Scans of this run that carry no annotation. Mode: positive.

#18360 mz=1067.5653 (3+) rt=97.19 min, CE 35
|MZ|Height|
|:---|:---|
|835.192|68|
|920.859|59|
|990.929|88|
|999.707|55|
|1001.179|100|
|1017.750|85|
|1049.477|74|
|1221.951|77|
|1334.636|66|
|1455.206|59|

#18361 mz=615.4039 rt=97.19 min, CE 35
|MZ|Height|
|:---|:---|
|221.129|9|
|299.232|9|
|431.473|17|
|497.697|7|
|525.504|10|
|559.452|21|
|581.620|18|
|598.798|49|
|599.533|100|
|600.611|7|

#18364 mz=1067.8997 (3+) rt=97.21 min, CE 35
|MZ|Height|
|:---|:---|
|537.593|63|
|675.511|93|
|773.704|50|
|811.622|51|
|841.058|69|
|894.920|100|
|915.715|86|
|995.520|83|
|1023.406|64|
|1673.144|59|

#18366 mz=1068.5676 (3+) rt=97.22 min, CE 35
|MZ|Height|
|:---|:---|
|432.592|41|
|488.447|29|
|676.470|26|
|775.545|28|
|840.545|100|
|1017.399|29|
|1129.400|26|
|1257.101|30|
|1335.715|37|
|1463.879|27|

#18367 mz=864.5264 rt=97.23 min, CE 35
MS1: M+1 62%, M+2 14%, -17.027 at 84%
|MZ|Height|
|:---|:---|
|429.262|16|
|467.467|20|
|529.474|16|
|530.977|22|
|587.753|16|
|801.544|25|
|817.736|20|
|845.752|57|
|846.860|32|
|847.553|100|

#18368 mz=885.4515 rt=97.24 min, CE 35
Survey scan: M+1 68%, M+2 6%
|MZ|Height|
|:---|:---|
|554.597|5|
|557.356|8|
|714.687|4|
|721.425|100|
|722.871|6|
|747.253|5|
|839.010|5|
|855.251|4|
|866.524|10|
|867.496|11|

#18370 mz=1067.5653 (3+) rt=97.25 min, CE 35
|MZ|Height|
|:---|:---|
|335.175|57|
|540.511|53|
|685.719|74|
|730.013|99|
|817.869|63|
|831.781|61|
|939.123|100|
|995.296|55|
|1048.930|97|
|1049.704|83|

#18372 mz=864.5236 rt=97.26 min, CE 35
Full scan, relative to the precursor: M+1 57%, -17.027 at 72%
|MZ|Height|
|:---|:---|
|501.685|10|
|557.778|12|
|679.531|14|
|682.988|11|
|691.578|10|
|730.581|11|
|776.144|10|
|792.834|11|
|845.719|35|
|847.197|100|

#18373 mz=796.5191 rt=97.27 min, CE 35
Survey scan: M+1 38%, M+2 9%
|MZ|Height|
|:---|:---|
|265.718|29|
|468.460|23|
|505.464|25|
|519.338|23|
|557.543|22|
|595.316|32|
|734.161|100|
|760.886|24|
|777.648|44|
|778.873|30|

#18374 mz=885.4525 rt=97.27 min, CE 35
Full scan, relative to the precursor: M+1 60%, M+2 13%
|MZ|Height|
|:---|:---|
|248.909|4|
|557.529|12|
|683.666|4|
|721.425|100|
|750.666|6|
|759.083|4|
|813.783|6|
|848.619|8|
|866.492|18|
|867.666|17|

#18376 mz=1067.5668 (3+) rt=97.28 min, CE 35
|MZ|Height|
|:---|:---|
|423.824|53|
|652.489|49|
|834.696|51|
|916.638|40|
|957.926|36|
|968.774|38|
|1000.616|40|
|1049.438|100|
|1069.207|53|
|1255.307|36|

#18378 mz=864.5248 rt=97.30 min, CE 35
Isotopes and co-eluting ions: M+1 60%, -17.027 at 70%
|MZ|Height|
|:---|:---|
|519.479|12|
|586.560|9|
|593.218|11|
|683.352|42|
|743.183|26|
|805.539|8|
|820.499|9|
|845.771|21|
|847.032|100|
|847.867|24|

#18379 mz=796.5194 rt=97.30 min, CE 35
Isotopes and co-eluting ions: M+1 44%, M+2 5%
|MZ|Height|
|:---|:---|
|468.519|14|
|569.189|18|
|613.708|17|
|623.320|12|
|680.632|19|
|734.486|39|
|735.209|17|
|750.767|22|
|778.120|100|
|779.641|18|

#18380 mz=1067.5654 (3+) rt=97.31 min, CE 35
|MZ|Height|
|:---|:---|
|377.471|61|
|619.525|37|
|659.005|56|
|765.142|37|
|855.664|30|
|871.536|37|
|1007.394|31|
|1040.341|83|
|1049.588|100|
|1051.755|41|

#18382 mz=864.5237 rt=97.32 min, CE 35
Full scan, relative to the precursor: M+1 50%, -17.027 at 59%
|MZ|Height|
|:---|:---|
|418.027|11|
|551.201|10|
|555.574|9|
|653.371|10|
|690.368|15|
|730.545|11|
|743.510|31|
|828.918|15|
|845.685|29|
|847.243|100|

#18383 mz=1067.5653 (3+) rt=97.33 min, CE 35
|MZ|Height|
|:---|:---|
|743.688|49|
|816.705|100|
|821.609|59|
|855.898|44|
|879.514|46|
|883.713|56|
|927.673|45|
|1025.685|47|
|1035.652|46|
|1050.126|77|

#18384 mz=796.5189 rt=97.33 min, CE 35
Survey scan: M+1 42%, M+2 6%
|MZ|Height|
|:---|:---|
|459.786|24|
|614.509|25|
|616.090|21|
|623.609|21|
|661.442|22|
|734.366|100|
|735.559|70|
|759.885|21|
|778.199|92|
|779.131|25|

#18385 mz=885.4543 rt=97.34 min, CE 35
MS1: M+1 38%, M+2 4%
|MZ|Height|
|:---|:---|
|626.342|3|
|721.551|100|
|729.039|3|
|750.416|4|
|796.740|5|
|837.974|5|
|841.625|3|
|859.697|4|
|866.587|13|
|867.536|17|

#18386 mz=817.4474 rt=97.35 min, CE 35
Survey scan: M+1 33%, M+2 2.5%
|MZ|Height|
|:---|:---|
|491.406|30|
|493.388|32|
|507.278|93|
|567.474|100|
|654.494|70|
|655.516|34|
|693.491|31|
|731.339|44|
|798.618|55|
|799.615|70|

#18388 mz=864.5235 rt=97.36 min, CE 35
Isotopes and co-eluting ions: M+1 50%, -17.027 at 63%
|MZ|Height|
|:---|:---|
|329.204|14|
|575.540|6|
|679.182|8|
|683.337|13|
|743.357|15|
|803.635|10|
|828.988|18|
|845.470|11|
|846.391|14|
|847.325|100|

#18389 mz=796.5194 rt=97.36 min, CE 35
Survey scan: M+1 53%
|MZ|Height|
|:---|:---|
|341.991|15|
|469.691|23|
|533.526|14|
|654.496|22|
|693.911|21|
|734.565|100|
|750.935|14|
|769.091|16|
|777.977|37|
|778.758|59|

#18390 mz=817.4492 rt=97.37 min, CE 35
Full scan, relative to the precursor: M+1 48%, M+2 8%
|MZ|Height|
|:---|:---|
|491.503|31|
|493.446|22|
|507.383|100|
|539.424|17|
|567.504|64|
|636.644|19|
|648.819|21|
|654.446|40|
|798.542|47|
|799.494|40|

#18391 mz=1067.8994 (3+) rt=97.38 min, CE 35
|MZ|Height|
|:---|:---|
|513.452|39|
|569.667|36|
|706.442|42|
|851.727|41|
|897.532|67|
|907.493|64|
|995.788|39|
|1000.604|37|
|1007.909|40|
|1049.629|100|

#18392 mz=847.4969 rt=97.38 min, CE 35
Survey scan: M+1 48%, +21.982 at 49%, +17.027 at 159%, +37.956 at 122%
|MZ|Height|
|:---|:---|
|507.303|27|
|597.786|24|
|681.713|25|
|683.165|48|
|688.664|43|
|712.705|24|
|761.919|29|
|777.792|26|
|828.446|59|
|829.532|100|

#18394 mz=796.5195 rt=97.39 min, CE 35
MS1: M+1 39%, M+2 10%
|MZ|Height|
|:---|:---|
|420.749|11|
|623.500|28|
|625.252|22|
|628.652|12|
|732.437|11|
|734.266|100|
|735.354|24|
|777.693|38|
|778.710|64|
|779.731|14|

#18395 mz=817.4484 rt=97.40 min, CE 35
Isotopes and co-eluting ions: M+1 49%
|MZ|Height|
|:---|:---|
|491.360|59|
|493.393|60|
|507.383|100|
|527.232|28|
|567.062|66|
|654.546|63|
|655.622|43|
|682.780|30|
|798.592|73|
|799.527|78|

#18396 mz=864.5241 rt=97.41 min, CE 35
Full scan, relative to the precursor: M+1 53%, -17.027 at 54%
|MZ|Height|
|:---|:---|
|329.302|18|
|477.153|17|
|548.744|11|
|555.363|12|
|655.358|13|
|743.323|54|
|803.587|14|
|845.735|12|
|846.738|36|
|847.403|100|

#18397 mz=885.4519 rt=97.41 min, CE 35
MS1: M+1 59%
|MZ|Height|
|:---|:---|
|435.428|6|
|557.394|7|
|567.261|7|
|687.935|5|
|721.503|100|
|750.745|6|
|839.706|7|
|848.645|7|
|866.474|20|
|867.590|13|

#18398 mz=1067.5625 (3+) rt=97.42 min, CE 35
|MZ|Height|
|:---|:---|
|329.006|56|
|645.230|64|
|654.630|60|
|786.027|56|
|912.372|64|
|939.780|55|
|980.294|100|
|1020.733|54|
|1049.056|80|
|1049.803|94|

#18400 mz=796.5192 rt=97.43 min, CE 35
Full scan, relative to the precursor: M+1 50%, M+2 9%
|MZ|Height|
|:---|:---|
|341.753|39|
|519.357|46|
|613.734|33|
|632.977|35|
|651.790|23|
|734.423|72|
|735.462|42|
|764.535|30|
|777.559|69|
|778.772|100|

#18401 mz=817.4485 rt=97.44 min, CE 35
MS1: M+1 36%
|MZ|Height|
|:---|:---|
|491.390|18|
|492.380|25|
|507.270|100|
|534.757|25|
|567.308|72|
|654.626|49|
|655.741|21|
|731.474|19|
|798.648|32|
|799.529|68|

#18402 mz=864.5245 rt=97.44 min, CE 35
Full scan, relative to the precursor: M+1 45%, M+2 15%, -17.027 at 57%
|MZ|Height|
|:---|:---|
|329.184|18|
|477.513|9|
|665.446|11|
|699.247|10|
|723.764|10|
|730.530|10|
|743.336|41|
|845.612|52|
|846.669|10|
|847.477|100|

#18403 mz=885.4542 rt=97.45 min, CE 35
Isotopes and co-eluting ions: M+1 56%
|MZ|Height|
|:---|:---|
|557.502|6|
|597.160|5|
|692.535|5|
|721.500|100|
|781.764|5|
|798.699|5|
|824.881|5|
|841.750|9|
|866.824|13|
|867.598|15|

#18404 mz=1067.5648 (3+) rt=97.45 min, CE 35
|MZ|Height|
|:---|:---|
|487.301|30|
|604.313|29|
|801.519|37|
|866.534|38|
|899.237|39|
|901.571|65|
|952.375|39|
|1011.578|37|
|1049.870|100|
|1067.561|97|

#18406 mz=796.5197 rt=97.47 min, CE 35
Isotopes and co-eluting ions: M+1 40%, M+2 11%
|MZ|Height|
|:---|:---|
|341.349|9|
|491.677|9|
|609.024|17|
|617.312|14|
|632.456|9|
|634.714|8|
|734.450|100|
|735.270|14|
|749.853|11|
|778.543|16|

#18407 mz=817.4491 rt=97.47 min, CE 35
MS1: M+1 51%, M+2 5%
|MZ|Height|
|:---|:---|
|492.350|24|
|507.337|100|
|539.528|36|
|567.356|72|
|654.538|46|
|655.493|25|
|693.625|21|
|731.491|31|
|798.555|65|
|799.523|37|

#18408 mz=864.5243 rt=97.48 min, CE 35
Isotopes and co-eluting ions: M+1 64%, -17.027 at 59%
|MZ|Height|
|:---|:---|
|329.243|13|
|477.062|10|
|553.588|13|
|704.633|10|
|729.441|13|
|743.186|68|
|759.491|9|
|845.622|37|
|846.856|44|
|847.483|100|

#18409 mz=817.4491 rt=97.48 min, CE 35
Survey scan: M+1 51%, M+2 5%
|MZ|Height|
|:---|:---|
|493.455|17|
|507.285|100|
|508.301|24|
|565.353|19|
|567.328|64|
|655.155|16|
|655.795|18|
|745.626|18|
|799.617|35|
|800.753|20|

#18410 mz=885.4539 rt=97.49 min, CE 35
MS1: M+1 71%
|MZ|Height|
|:---|:---|
|565.457|8|
|574.599|9|
|619.764|9|
|712.414|9|
|721.449|100|
|811.330|10|
|839.726|15|
|841.624|10|
|866.562|11|
|867.536|15|

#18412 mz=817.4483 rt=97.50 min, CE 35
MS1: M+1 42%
|MZ|Height|
|:---|:---|
|491.387|38|
|507.201|100|
|567.384|75|
|654.605|47|
|655.536|26|
|715.964|17|
|745.265|20|
|746.644|22|
|785.674|19|
|799.614|87|

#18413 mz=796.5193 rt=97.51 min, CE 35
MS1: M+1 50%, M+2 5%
|MZ|Height|
|:---|:---|
|341.394|40|
|623.465|24|
|627.610|42|
|734.353|100|
|735.323|40|
|736.967|45|
|750.084|45|
|764.529|23|
|777.312|52|
|778.474|66|

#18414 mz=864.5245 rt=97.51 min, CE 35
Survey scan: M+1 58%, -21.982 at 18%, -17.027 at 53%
|MZ|Height|
|:---|:---|
|329.213|11|
|366.767|10|
|541.472|7|
|679.906|8|
|742.801|7|
|743.412|66|
|829.224|8|
|845.873|28|
|846.572|16|
|847.251|100|

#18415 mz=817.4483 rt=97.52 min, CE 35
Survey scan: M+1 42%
|MZ|Height|
|:---|:---|
|493.469|25|
|507.266|100|
|508.290|17|
|567.318|76|
|568.366|19|
|655.631|26|
|745.637|15|
|773.654|30|
|799.586|49|
|800.576|53|

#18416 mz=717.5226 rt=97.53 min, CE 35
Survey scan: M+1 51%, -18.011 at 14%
|MZ|Height|
|:---|:---|
|221.233|29|
|353.359|23|
|481.407|22|
|491.425|43|
|548.961|22|
|583.416|94|
|625.602|23|
|685.346|35|
|698.886|41|
|699.574|100|

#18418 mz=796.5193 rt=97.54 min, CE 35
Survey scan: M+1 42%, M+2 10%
|MZ|Height|
|:---|:---|
|341.733|42|
|593.470|44|
|716.024|42|
|733.929|56|
|734.559|77|
|735.467|71|
|749.254|38|
|750.545|37|
|777.829|100|
|778.813|69|

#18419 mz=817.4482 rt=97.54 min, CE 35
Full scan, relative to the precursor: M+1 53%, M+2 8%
|MZ|Height|
|:---|:---|
|491.497|29|
|507.340|93|
|567.250|100|
|636.847|24|
|654.415|73|
|771.744|27|
|773.149|20|
|798.655|71|
|799.655|80|
|800.595|22|

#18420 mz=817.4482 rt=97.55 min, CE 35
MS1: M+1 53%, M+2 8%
|MZ|Height|
|:---|:---|
|493.369|20|
|507.260|100|
|508.274|25|
|567.351|70|
|568.515|23|
|655.446|27|
|718.937|20|
|745.521|19|
|799.615|54|
|800.690|28|

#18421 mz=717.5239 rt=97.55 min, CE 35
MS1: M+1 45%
|MZ|Height|
|:---|:---|
|213.261|14|
|351.287|13|
|407.484|29|
|491.467|22|
|509.331|16|
|561.324|20|
|583.571|31|
|591.338|12|
|698.723|25|
|699.617|100|

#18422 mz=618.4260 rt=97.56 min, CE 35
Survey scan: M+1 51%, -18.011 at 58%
|MZ|Height|
|:---|:---|
|221.272|12|
|363.433|16|
|393.022|27|
|394.270|16|
|431.376|21|
|559.595|13|
|581.383|14|
|582.448|22|
|599.483|100|
|600.503|51|

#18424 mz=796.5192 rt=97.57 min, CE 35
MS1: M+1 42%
|MZ|Height|
|:---|:---|
|467.438|20|
|468.372|22|
|487.490|16|
|519.423|12|
|623.666|13|
|634.626|15|
|722.411|16|
|734.314|100|
|735.507|24|
|777.737|20|

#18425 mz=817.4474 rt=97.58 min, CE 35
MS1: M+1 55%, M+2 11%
|MZ|Height|
|:---|:---|
|491.352|18|
|493.416|23|
|507.396|100|
|567.306|66|
|654.412|56|
|655.604|21|
|689.586|20|
|745.577|24|
|798.482|23|
|799.539|33|

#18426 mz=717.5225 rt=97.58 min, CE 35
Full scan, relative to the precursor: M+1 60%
|MZ|Height|
|:---|:---|
|491.409|25|
|543.341|18|
|583.522|100|
|591.334|27|
|605.239|15|
|657.349|22|
|672.725|15|
|698.987|56|
|699.706|58|
|700.540|20|

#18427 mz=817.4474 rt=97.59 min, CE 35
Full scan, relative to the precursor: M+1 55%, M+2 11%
|MZ|Height|
|:---|:---|
|491.567|16|
|507.320|100|
|508.274|16|
|565.318|16|
|567.421|75|
|568.509|35|
|655.666|18|
|731.689|16|
|799.716|54|
|800.661|42|

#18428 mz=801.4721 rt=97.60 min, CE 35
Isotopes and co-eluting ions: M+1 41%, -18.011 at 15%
|MZ|Height|
|:---|:---|
|333.250|6|
|453.222|3|
|491.352|100|
|551.433|33|
|636.663|4|
|703.551|4|
|729.610|4|
|743.517|4|
|782.811|4|
|783.658|3|

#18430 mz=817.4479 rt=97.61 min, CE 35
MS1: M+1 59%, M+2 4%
|MZ|Height|
|:---|:---|
|327.332|19|
|493.512|20|
|507.314|100|
|567.472|60|
|654.500|94|
|655.584|23|
|718.839|19|
|771.901|21|
|798.509|66|
|799.595|92|

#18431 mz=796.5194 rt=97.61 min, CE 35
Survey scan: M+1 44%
|MZ|Height|
|:---|:---|
|341.305|17|
|467.203|10|
|632.542|15|
|633.445|8|
|642.572|12|
|716.767|9|
|734.432|100|
|769.449|8|
|777.548|13|
|778.523|50|

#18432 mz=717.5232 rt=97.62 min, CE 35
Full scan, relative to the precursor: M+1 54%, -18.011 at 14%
|MZ|Height|
|:---|:---|
|407.450|30|
|545.416|15|
|583.477|63|
|591.487|22|
|599.625|14|
|625.444|19|
|657.530|21|
|671.674|13|
|698.889|15|
|699.679|100|

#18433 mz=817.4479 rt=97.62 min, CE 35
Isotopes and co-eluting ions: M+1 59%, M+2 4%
|MZ|Height|
|:---|:---|
|507.406|100|
|537.607|23|
|567.406|80|
|568.365|16|
|655.289|50|
|689.594|32|
|745.398|27|
|759.424|44|
|799.569|53|
|800.621|26|

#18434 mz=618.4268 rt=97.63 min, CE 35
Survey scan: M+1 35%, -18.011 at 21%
|MZ|Height|
|:---|:---|
|233.216|16|
|391.410|16|
|393.345|29|
|394.247|20|
|525.395|14|
|559.585|16|
|581.463|21|
|582.451|23|
|599.550|100|
|600.446|58|

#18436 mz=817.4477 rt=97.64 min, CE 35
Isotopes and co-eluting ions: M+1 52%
|MZ|Height|
|:---|:---|
|491.444|28|
|492.496|30|
|507.259|100|
|567.408|76|
|654.407|95|
|689.586|32|
|745.554|65|
|757.730|27|
|798.363|44|
|799.551|87|

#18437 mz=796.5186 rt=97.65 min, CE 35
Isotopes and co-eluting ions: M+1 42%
|MZ|Height|
|:---|:---|
|342.354|12|
|467.523|16|
|519.499|14|
|632.396|9|
|716.330|9|
|734.275|100|
|735.329|15|
|777.914|32|
|778.821|8|
|779.723|8|

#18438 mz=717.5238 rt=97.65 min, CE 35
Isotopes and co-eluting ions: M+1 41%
|MZ|Height|
|:---|:---|
|407.498|29|
|491.393|32|
|557.658|18|
|573.429|15|
|583.536|100|
|591.538|25|
|615.745|17|
|681.703|20|
|698.978|31|
|699.636|81|

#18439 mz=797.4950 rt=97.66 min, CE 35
|MZ|Height|
|:---|:---|
|469.483|12|
|503.502|16|
|519.491|100|
|621.207|15|
|717.436|13|
|734.375|10|
|735.493|29|
|753.346|12|
|778.556|28|
|779.451|51|

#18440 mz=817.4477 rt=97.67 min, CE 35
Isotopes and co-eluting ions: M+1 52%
|MZ|Height|
|:---|:---|
|491.476|17|
|507.313|100|
|508.416|31|
|566.665|17|
|567.391|37|
|568.294|17|
|655.186|20|
|729.507|16|
|799.581|44|
|800.592|37|

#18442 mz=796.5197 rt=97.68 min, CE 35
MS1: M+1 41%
|MZ|Height|
|:---|:---|
|342.409|9|
|467.666|7|
|468.479|13|
|519.533|7|
|632.460|18|
|734.319|100|
|735.409|26|
|777.281|26|
|778.185|13|
|779.015|7|

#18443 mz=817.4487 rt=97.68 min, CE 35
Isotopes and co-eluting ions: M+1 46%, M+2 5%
|MZ|Height|
|:---|:---|
|491.322|46|
|507.346|100|
|565.302|27|
|567.434|50|
|653.917|21|
|654.576|74|
|689.273|46|
|719.673|28|
|798.893|57|
|799.705|76|

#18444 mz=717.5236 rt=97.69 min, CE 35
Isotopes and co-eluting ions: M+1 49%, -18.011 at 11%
|MZ|Height|
|:---|:---|
|351.973|13|
|407.397|26|
|422.269|15|
|467.401|22|
|491.579|21|
|583.431|43|
|629.638|12|
|670.733|13|
|698.682|36|
|699.635|100|

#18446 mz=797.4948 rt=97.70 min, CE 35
|MZ|Height|
|:---|:---|
|341.273|19|
|491.319|15|
|519.261|100|
|632.592|18|
|717.470|13|
|735.364|28|
|737.150|14|
|751.610|17|
|778.744|20|
|779.693|59|

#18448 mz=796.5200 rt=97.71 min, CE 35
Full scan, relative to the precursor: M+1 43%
|MZ|Height|
|:---|:---|
|341.319|11|
|449.441|10|
|519.382|18|
|632.708|10|
|734.399|100|
|735.426|9|
|737.056|16|
|777.255|13|
|778.075|16|
|778.742|19|

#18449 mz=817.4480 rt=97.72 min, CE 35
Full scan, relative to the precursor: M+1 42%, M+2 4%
|MZ|Height|
|:---|:---|
|492.305|34|
|507.296|100|
|527.377|47|
|535.338|42|
|567.314|82|
|654.611|69|
|655.546|76|
|689.472|59|
|798.517|46|
|799.476|92|

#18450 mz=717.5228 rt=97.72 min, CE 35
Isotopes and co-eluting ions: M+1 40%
|MZ|Height|
|:---|:---|
|385.307|15|
|407.426|41|
|583.498|86|
|591.399|16|
|605.602|19|
|643.579|21|
|655.089|14|
|698.751|31|
|699.586|100|
|700.502|20|

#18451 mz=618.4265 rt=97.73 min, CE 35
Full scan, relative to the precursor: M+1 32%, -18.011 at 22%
|MZ|Height|
|:---|:---|
|221.177|11|
|363.284|7|
|375.355|14|
|393.218|29|
|394.416|6|
|525.568|12|
|557.486|6|
|581.499|13|
|599.473|100|
|600.581|36|

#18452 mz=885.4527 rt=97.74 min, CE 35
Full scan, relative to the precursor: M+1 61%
|MZ|Height|
|:---|:---|
|424.290|6|
|557.648|6|
|575.348|13|
|721.543|100|
|723.711|7|
|750.458|13|
|797.645|8|
|839.748|12|
|866.714|10|
|867.793|10|

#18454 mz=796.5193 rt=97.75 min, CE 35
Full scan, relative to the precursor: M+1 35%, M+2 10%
|MZ|Height|
|:---|:---|
|468.299|37|
|519.206|19|
|632.559|19|
|634.448|15|
|716.484|20|
|734.504|100|
|735.350|35|
|750.706|16|
|777.546|29|
|778.717|33|

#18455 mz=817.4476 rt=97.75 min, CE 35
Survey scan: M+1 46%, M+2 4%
|MZ|Height|
|:---|:---|
|507.228|100|
|567.459|74|
|654.547|94|
|655.450|71|
|689.751|35|
|731.110|36|
|745.526|22|
|772.217|30|
|798.701|55|
|799.488|76|

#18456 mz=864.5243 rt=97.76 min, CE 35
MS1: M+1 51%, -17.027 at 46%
|MZ|Height|
|:---|:---|
|551.279|10|
|566.897|7|
|683.245|18|
|699.249|10|
|743.300|30|
|803.464|8|
|828.722|10|
|845.571|15|
|846.403|12|
|847.300|100|

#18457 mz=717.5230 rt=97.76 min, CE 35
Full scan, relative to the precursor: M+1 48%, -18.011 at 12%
|MZ|Height|
|:---|:---|
|509.287|14|
|519.687|23|
|565.717|19|
|583.564|35|
|603.341|14|
|605.443|14|
|607.237|16|
|659.599|28|
|681.636|20|
|699.667|100|

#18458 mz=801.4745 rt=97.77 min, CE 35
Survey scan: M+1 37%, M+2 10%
|MZ|Height|
|:---|:---|
|333.298|4|
|453.352|5|
|491.365|100|
|551.401|33|
|636.646|3|
|637.494|2|
|703.460|9|
|729.607|3|
|743.564|3|
|782.725|3|

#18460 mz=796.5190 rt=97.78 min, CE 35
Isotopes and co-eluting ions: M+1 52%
|MZ|Height|
|:---|:---|
|468.434|25|
|519.279|37|
|656.481|14|
|733.708|24|
|734.470|100|
|735.541|16|
|760.597|14|
|777.344|22|
|778.399|23|
|779.423|17|

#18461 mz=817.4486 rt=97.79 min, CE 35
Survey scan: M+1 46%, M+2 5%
|MZ|Height|
|:---|:---|
|493.041|32|
|507.390|100|
|567.257|72|
|636.494|21|
|654.542|75|
|655.503|23|
|689.559|20|
|771.233|27|
|798.841|37|
|799.615|41|

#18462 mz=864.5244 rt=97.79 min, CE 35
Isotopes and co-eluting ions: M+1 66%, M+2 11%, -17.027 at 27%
|MZ|Height|
|:---|:---|
|329.366|14|
|453.242|7|
|647.518|8|
|683.221|9|
|699.717|9|
|743.306|32|
|810.757|10|
|831.958|12|
|844.957|10|
|847.150|100|

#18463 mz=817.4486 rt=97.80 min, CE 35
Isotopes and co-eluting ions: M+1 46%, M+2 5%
|MZ|Height|
|:---|:---|
|507.349|100|
|508.392|18|
|551.006|14|
|567.365|42|
|568.316|17|
|689.469|13|
|690.505|16|
|719.424|18|
|799.592|22|
|800.584|30|

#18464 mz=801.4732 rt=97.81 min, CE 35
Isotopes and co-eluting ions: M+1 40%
|MZ|Height|
|:---|:---|
|333.329|4|
|453.351|4|
|491.348|100|
|551.389|28|
|636.604|4|
|639.501|2|
|689.706|1|
|703.526|9|
|743.668|2|
|783.530|2|

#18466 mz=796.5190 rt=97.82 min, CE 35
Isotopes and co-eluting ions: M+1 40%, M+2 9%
|MZ|Height|
|:---|:---|
|342.341|11|
|467.370|10|
|468.324|10|
|519.318|37|
|632.419|26|
|734.106|100|
|735.335|17|
|740.019|12|
|777.376|17|
|778.422|42|

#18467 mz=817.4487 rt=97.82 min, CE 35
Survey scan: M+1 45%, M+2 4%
|MZ|Height|
|:---|:---|
|507.304|100|
|566.773|24|
|567.415|48|
|636.956|23|
|654.521|26|
|655.591|34|
|689.660|14|
|701.995|10|
|798.521|36|
|799.563|55|

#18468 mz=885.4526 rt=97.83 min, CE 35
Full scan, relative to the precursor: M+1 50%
|MZ|Height|
|:---|:---|
|557.410|11|
|670.601|4|
|721.617|100|
|749.741|4|
|750.481|5|
|771.439|5|
|773.402|5|
|841.722|5|
|866.660|5|
|867.623|7|

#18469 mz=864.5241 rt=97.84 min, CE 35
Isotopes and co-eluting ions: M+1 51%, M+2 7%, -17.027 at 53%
|MZ|Height|
|:---|:---|
|329.189|14|
|683.216|68|
|730.376|8|
|743.344|40|
|811.091|8|
|819.777|12|
|828.819|21|
|845.774|29|
|846.583|25|
|847.343|100|

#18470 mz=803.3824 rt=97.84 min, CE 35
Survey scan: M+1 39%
|MZ|Height|
|:---|:---|
|271.039|100|
|333.321|4|
|491.361|42|
|492.367|66|
|493.448|8|
|551.383|12|
|552.411|20|
|671.287|56|
|690.709|4|
|704.653|9|

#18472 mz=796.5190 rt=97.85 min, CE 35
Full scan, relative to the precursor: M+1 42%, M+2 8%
|MZ|Height|
|:---|:---|
|342.692|15|
|467.555|14|
|519.392|25|
|632.680|11|
|716.940|16|
|734.375|100|
|735.326|42|
|750.865|13|
|777.790|41|
|778.800|21|

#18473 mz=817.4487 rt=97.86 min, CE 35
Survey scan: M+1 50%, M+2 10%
|MZ|Height|
|:---|:---|
|327.210|23|
|493.384|17|
|507.302|100|
|539.429|23|
|567.359|30|
|654.418|47|
|728.540|17|
|730.916|17|
|798.718|45|
|799.696|55|

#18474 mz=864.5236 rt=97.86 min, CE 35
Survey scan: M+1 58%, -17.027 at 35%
|MZ|Height|
|:---|:---|
|357.276|8|
|569.348|9|
|639.458|13|
|679.173|11|
|683.365|76|
|743.099|34|
|806.494|9|
|829.359|15|
|845.706|32|
|847.123|100|

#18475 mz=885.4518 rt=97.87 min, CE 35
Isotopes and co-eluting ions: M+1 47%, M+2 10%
|MZ|Height|
|:---|:---|
|517.508|4|
|635.544|4|
|721.563|100|
|729.676|4|
|749.558|5|
|839.023|3|
|840.941|4|
|853.909|3|
|866.709|4|
|867.687|7|

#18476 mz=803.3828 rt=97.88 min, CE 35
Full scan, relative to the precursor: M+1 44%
|MZ|Height|
|:---|:---|
|271.142|100|
|383.393|4|
|491.392|45|
|492.409|57|
|493.375|8|
|551.407|9|
|552.417|21|
|671.414|55|
|704.566|11|
|784.553|4|

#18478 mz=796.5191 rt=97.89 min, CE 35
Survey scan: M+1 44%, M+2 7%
|MZ|Height|
|:---|:---|
|519.359|44|
|631.569|18|
|734.356|100|
|735.439|34|
|736.564|19|
|740.938|20|
|752.528|17|
|777.434|22|
|778.788|22|
|779.632|24|

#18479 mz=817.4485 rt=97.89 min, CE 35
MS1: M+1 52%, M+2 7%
|MZ|Height|
|:---|:---|
|507.264|100|
|567.317|57|
|654.594|54|
|682.625|18|
|689.635|36|
|756.914|24|
|758.101|18|
|759.402|25|
|798.679|64|
|799.599|44|

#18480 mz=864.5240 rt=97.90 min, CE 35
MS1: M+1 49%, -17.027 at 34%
|MZ|Height|
|:---|:---|
|483.464|10|
|519.237|10|
|665.326|23|
|683.192|64|
|699.566|10|
|743.404|27|
|806.643|10|
|845.363|30|
|846.625|15|
|847.309|100|

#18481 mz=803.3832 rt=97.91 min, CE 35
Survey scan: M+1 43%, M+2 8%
|MZ|Height|
|:---|:---|
|271.063|100|
|491.335|37|
|492.344|56|
|493.483|11|
|551.462|12|
|552.423|23|
|653.511|4|
|671.428|58|
|704.580|11|
|784.507|6|

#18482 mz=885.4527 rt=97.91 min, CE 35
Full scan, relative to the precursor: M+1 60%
|MZ|Height|
|:---|:---|
|525.475|3|
|721.452|100|
|722.244|4|
|755.662|5|
|771.817|4|
|839.810|4|
|841.268|4|
|849.295|8|
|866.537|6|
|867.443|9|

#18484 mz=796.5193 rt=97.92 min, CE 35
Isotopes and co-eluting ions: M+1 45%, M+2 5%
|MZ|Height|
|:---|:---|
|341.659|25|
|467.753|23|
|519.501|70|
|563.993|15|
|632.688|33|
|652.746|21|
|734.421|100|
|735.609|38|
|777.239|25|
|778.016|28|

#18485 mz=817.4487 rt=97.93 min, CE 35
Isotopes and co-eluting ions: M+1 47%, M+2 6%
|MZ|Height|
|:---|:---|
|507.360|100|
|567.444|43|
|586.821|31|
|654.513|62|
|655.497|21|
|671.469|22|
|716.414|21|
|781.670|24|
|798.554|40|
|799.541|79|

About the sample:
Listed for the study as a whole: Petroselinum crispum, blank sample
Instrument: LTQ-FT (Thermo Fisher Scientific)
Run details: tissue: shoot; treatment: cultivation shelf grown, 34S labeled; cultivar: Paramount; organism: Petroselinum crispum
Project: LC-MS analysis of parsley
